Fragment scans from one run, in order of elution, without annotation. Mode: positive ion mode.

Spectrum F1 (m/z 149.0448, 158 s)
73.0475	43
75.0265	18
91.0577	100
93.0372	44
121.0285	35
149.0444	44

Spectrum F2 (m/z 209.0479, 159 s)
131.0479	22
135.0222	17
150.0776	15
185.9266	20
203.9382	100

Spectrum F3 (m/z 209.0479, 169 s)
64.9630	17
112.0293	13
131.0488	14
203.9386	100
209.0468	23

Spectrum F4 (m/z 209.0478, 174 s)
77.9925	16
203.9374	100
209.0474	25

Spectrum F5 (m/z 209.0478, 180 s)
80.9400	15
117.0398	15
132.9345	17
203.9383	100
209.0471	22

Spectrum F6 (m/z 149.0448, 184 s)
65.0393	15
73.0472	44
75.0266	20
91.0578	100
93.0372	62
121.0286	41
121.0395	12
149.0447	49

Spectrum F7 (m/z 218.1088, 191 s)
72.0446	4
76.0849	2
128.9982	3
194.9433	5
203.0849	37
218.1087	100

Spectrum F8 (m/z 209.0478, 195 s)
60.0833	16
185.9263	20
203.9378	100
209.0475	24

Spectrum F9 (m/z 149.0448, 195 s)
73.0472	43
74.0258	10
75.0265	21
91.0577	100
93.0371	62
105.0453	10
121.0281	44
149.0447	41

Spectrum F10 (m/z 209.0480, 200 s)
79.0773	15
185.9294	24
203.9375	100
209.0468	29

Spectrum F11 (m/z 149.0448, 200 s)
65.0392	14
73.0472	42
75.0268	31
91.0579	100
93.0369	45
121.0283	43
121.0383	10
149.0443	57

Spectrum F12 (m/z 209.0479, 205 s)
73.9362	19
101.9441	17
165.0592	20
185.9272	20
203.9384	100
209.0477	53

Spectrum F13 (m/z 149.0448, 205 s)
65.0390	16
73.0472	40
75.0265	30
91.0579	100
93.0368	49
121.0290	52
149.0447	52

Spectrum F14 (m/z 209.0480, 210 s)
151.8845	19
203.9384	100
209.0472	28

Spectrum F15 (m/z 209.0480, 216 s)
72.9226	20
185.9262	32
203.9377	100

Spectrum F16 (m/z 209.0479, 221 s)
119.1145	19
203.9380	100
209.0466	27

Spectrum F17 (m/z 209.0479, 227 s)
86.0559	18
203.9387	100
209.0464	36

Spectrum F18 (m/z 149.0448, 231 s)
65.0390	17
73.0472	43
75.0266	26
91.0577	100
93.0369	39
121.0283	42
121.0380	10
149.0447	50

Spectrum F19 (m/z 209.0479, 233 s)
71.0756	18
110.8958	18
155.0639	20
185.9280	21
203.9380	100
209.0461	30

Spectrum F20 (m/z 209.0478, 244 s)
111.1271	20
203.9381	100

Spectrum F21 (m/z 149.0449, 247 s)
51.9752	9
65.0392	15
73.0473	40
75.0268	20
91.0579	100
93.0368	43
121.0283	42
149.0446	39

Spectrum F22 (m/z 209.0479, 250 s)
68.9706	21
185.9280	32
203.9387	100
209.0470	44

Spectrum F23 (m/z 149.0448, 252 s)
62.9749	8
65.0391	26
73.0472	33
75.0266	24
91.0577	75
93.0365	30
121.0284	100
121.0388	15
149.0449	34

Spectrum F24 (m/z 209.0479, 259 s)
52.9230	21
111.8905	20
117.9877	21
203.9376	100

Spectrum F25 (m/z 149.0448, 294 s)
65.0390	12
73.0472	45
75.0265	25
91.0577	100
93.0367	30
121.0284	47
149.0443	60

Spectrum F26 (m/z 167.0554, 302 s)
84.9595	39
95.0495	34
121.1008	35
139.1225	100
167.0551	72

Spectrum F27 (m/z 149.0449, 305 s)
65.0389	20
67.0690	11
73.0473	37
75.0268	22
91.0577	100
91.0637	14
93.0367	47
121.0285	42
121.0391	13
149.0442	41

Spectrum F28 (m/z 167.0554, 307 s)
84.9600	44
95.0491	41
134.9720	31
139.1226	99
167.0549	100

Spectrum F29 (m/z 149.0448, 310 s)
64.9022	12
65.0391	11
73.0471	41
75.0265	24
91.0578	100
93.0367	36
115.8424	10
121.0284	58
149.0449	51

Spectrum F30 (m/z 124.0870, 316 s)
56.4193	5
58.6417	5
59.2773	5
83.0609	11
95.3658	7
99.7846	5
114.4050	5
124.0868	100

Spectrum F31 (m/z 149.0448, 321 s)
65.0392	25
73.0473	42
75.0266	26
91.0579	100
93.0374	56
107.1103	12
121.0287	76
121.0376	17
149.0449	53

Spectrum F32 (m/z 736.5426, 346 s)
57.0705	13
74.0970	100
439.2048	7
495.2654	10
551.3270	6

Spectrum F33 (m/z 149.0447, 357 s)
65.0390	62
73.0470	67
74.0869	38
75.0265	55
91.0578	99
93.0362	63
121.0281	100
149.0443	87

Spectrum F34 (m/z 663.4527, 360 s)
55.0281	4
57.0705	25
327.0774	45
383.1399	52
439.2025	63
495.2648	100
551.3275	39
607.3904	8

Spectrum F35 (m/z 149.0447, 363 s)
67.0296	45
73.0470	45
91.0576	100
121.0287	94
149.0434	61

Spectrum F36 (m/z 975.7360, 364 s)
147.1170	8
148.9121	3
213.8786	2
225.0139	3
239.9533	3
254.2885	3
497.6688	3
545.3228	9
601.3835	21
657.4446	18
675.4557	5
713.5053	4
975.7401	100

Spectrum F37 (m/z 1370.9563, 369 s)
327.0774	12
383.1400	28
439.2025	52
495.2650	100
551.3276	50
607.3900	44
663.4528	28

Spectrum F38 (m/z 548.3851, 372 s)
57.0704	11
74.0970	100
148.9771	5
225.0160	10

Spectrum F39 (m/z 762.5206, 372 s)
57.0706	18
58.0247	5
100.0760	48
100.1127	27
119.8607	6
303.3405	10
327.0767	26
383.1412	45
413.1729	6
439.2028	51
495.2658	100
533.9721	7
551.3240	51
607.3878	22

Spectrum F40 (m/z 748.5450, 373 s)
57.0707	7
84.1164	5
85.0765	71
86.0969	100

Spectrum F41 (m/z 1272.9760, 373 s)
130.0655	4
159.0916	12
219.0883	4
228.2317	12
406.4408	4
408.4555	27
424.4505	100
463.4620	6
610.5300	13

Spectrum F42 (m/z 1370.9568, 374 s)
327.0778	11
383.1404	30
439.2029	55
495.2653	100
551.3276	59
607.3907	65
663.4531	44

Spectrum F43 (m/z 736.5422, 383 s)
57.0705	14
74.0969	100
383.1402	4
439.2026	7
495.2651	10
551.3278	6

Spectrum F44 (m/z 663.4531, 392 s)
57.0705	28
303.3275	7
327.0777	33
383.1402	46
439.2034	55
495.2656	100
551.3273	45
607.3901	12

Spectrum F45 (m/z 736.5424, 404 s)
57.0705	15
74.0970	100
383.1404	4
439.2022	8
495.2652	15
551.3278	21
607.3897	13
663.4533	10

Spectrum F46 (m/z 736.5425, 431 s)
57.0705	13
74.0970	100
383.1400	5
439.2039	8
495.2661	11
551.3286	12
607.3876	8
663.4481	6

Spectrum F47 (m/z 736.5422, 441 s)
57.0705	15
74.0969	100
383.1382	5
439.2043	8
495.2655	12
551.3279	11
607.3897	7
663.4492	4

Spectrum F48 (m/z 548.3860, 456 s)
57.0704	13
74.0969	100
213.9903	4
303.3379	6

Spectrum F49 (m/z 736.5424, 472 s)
57.0705	14
74.0969	100
383.1401	8
439.2019	8
495.2633	13
551.3249	12
607.3913	6

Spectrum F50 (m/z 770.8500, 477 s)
73.9802	5
76.8844	5
90.9770	64
158.9637	56
225.0005	6
226.9513	100
362.9247	11
394.4687	4
443.0141	5
529.4780	5

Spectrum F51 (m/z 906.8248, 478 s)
90.9770	51
158.9639	55
224.9886	6
226.9513	100
362.9254	20
362.9696	4
430.9135	9

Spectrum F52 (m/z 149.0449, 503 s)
65.0392	21
67.9206	12
73.0474	58
75.0268	18
75.9944	13
91.0579	100
93.0369	61
105.1351	11
107.9063	10
115.0177	12
121.0283	42
138.9860	13
149.0447	37

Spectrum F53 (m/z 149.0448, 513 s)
65.0391	19
73.0474	58
75.0267	29
79.9495	20
91.0578	100
93.0368	53
107.9061	19
115.9703	21
121.0283	38
149.0449	46

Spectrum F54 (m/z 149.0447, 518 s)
65.0388	13
73.0471	42
75.0265	23
91.0577	100
93.0367	44
107.9058	19
113.9638	11
115.9697	21
116.9661	14
121.0285	35
123.1626	9
149.0442	83

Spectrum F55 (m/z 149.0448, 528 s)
73.0024	10
73.0473	47
75.0267	35
85.9372	10
91.0577	100
93.0369	55
107.9058	18
115.9702	27
116.9663	11
121.0284	34
121.0389	12
129.0592	11
143.9267	18
149.0446	43

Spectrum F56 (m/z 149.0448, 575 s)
65.0391	9
73.0474	39
75.0265	27
78.0671	6
91.0578	100
93.0372	39
115.9700	15
121.0285	29
149.0442	52

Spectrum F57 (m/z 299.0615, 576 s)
73.0473	5
91.0574	10
98.0690	4
143.0802	3
143.8303	3
221.0545	4
221.0819	7
221.1075	3
268.9956	10
281.0508	4
283.0272	16
285.0287	30
299.0616	100

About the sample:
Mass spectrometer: Q Exactive HF
Preparation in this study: Dichloromethane extraction of bacterial cultures; Q Exactive HF LC-MS/MS.
Run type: pooled QC
Dataset: Soil Pseudomonas - GAC signal identification
Keywords: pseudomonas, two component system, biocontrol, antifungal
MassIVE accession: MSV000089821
